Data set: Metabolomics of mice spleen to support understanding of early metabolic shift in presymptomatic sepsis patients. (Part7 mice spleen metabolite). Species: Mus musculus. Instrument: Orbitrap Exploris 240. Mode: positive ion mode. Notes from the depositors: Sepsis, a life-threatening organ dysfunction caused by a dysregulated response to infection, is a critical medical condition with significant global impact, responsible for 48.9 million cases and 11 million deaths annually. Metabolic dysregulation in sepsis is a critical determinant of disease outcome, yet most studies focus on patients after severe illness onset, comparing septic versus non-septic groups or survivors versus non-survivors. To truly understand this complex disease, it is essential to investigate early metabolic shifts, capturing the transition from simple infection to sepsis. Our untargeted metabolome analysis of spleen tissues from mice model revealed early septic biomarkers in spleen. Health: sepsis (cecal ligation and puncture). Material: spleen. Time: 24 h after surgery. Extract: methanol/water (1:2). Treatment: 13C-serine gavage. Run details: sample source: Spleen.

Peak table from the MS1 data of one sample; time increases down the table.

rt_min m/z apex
6.08 694.377 5.3e5
6.08 401.714 4.9e5
6.08 657.037 4.5e5
6.08 546.304 4.2e5
6.08 525.805 3.7e5
6.08 742.396 3.5e5
6.08 344.181 3.5e5
6.08 730.385 3.4e5
6.08 547.345 3.1e5
6.08 668.372 2.9e5
6.09 302.111 3.1e6
6.09 543.386 1.8e6
6.09 263.103 1.7e6
6.09 302.219 1.5e6
6.09 371.229 9.9e5
6.09 347.208 8.3e5
6.09 585.821 4.2e5
6.09 331.197 3.8e5
6.09 580.683 3.7e5
6.10 378.202 3.0e6
6.10 599.391 1.2e6
6.10 116.071 1.1e6
6.10 300.199 1.1e6
6.10 584.304 1.1e6
6.10 804.095 1.0e6
6.10 603.323 1.0e6
6.10 743.372 9.6e5
6.10 603.574 9.5e5
6.10 318.148 7.3e5
6.10 613.800 4.9e5
6.10 400.184 4.7e5
6.10 405.727 4.7e5
6.10 430.266 4.3e5
6.10 673.341 3.8e5
6.11 420.911 2.6e6
6.11 562.381 2.4e6
6.11 663.429 2.0e6
6.11 560.366 1.6e6
6.11 532.254 1.6e6
6.11 314.208 1.5e6
6.11 277.118 9.0e5
6.11 724.079 7.8e5
6.11 758.408 7.7e5
6.11 316.127 7.2e5
6.11 279.080 6.7e5
6.11 185.165 6.5e5
6.11 597.329 5.7e5
6.11 435.224 5.3e5
6.11 752.442 4.7e5
6.11 370.174 4.4e5
6.11 449.261 4.4e5
6.11 506.296 3.1e5
6.11 592.355 3.1e5
6.12 359.265 2.9e6
6.12 261.144 2.7e6
6.12 525.057 1.5e6
6.12 524.806 1.5e6
6.12 313.187 6.0e5
6.12 498.741 5.9e5
6.12 625.366 5.5e5
6.12 892.518 4.7e5
6.12 487.324 4.6e5
6.12 676.358 4.3e5
6.12 892.718 4.1e5
6.12 545.623 3.8e5
6.12 892.919 3.6e5
6.12 707.067 3.4e5
6.12 276.180 3.1e5
6.12 743.933 3.0e5
6.13 223.108 2.9e6
6.13 666.383 1.3e6
6.13 310.140 1.1e6
6.13 290.171 7.6e5
6.13 502.289 6.4e5
6.13 322.176 5.8e5
6.13 357.213 5.6e5
6.13 493.305 5.6e5
6.13 225.121 5.1e5
6.13 501.580 3.2e5
6.13 396.213 3.2e5
6.14 276.134 2.0e6
6.14 640.839 1.7e6
6.14 132.102 8.9e5
6.14 185.071 8.3e5
6.14 463.746 5.9e5
6.14 314.181 4.5e5
6.14 171.113 3.0e5
6.15 374.169 2.7e6
6.15 159.065 2.6e6
6.15 523.230 1.9e6
6.15 284.101 1.9e6
6.15 441.228 1.5e6
6.15 507.244 1.5e6
6.15 492.281 1.3e6
6.15 661.336 1.2e6
6.15 159.092 1.2e6
6.15 613.298 1.1e6
6.15 602.333 1.0e6
6.15 631.330 9.4e5
6.15 414.236 8.6e5
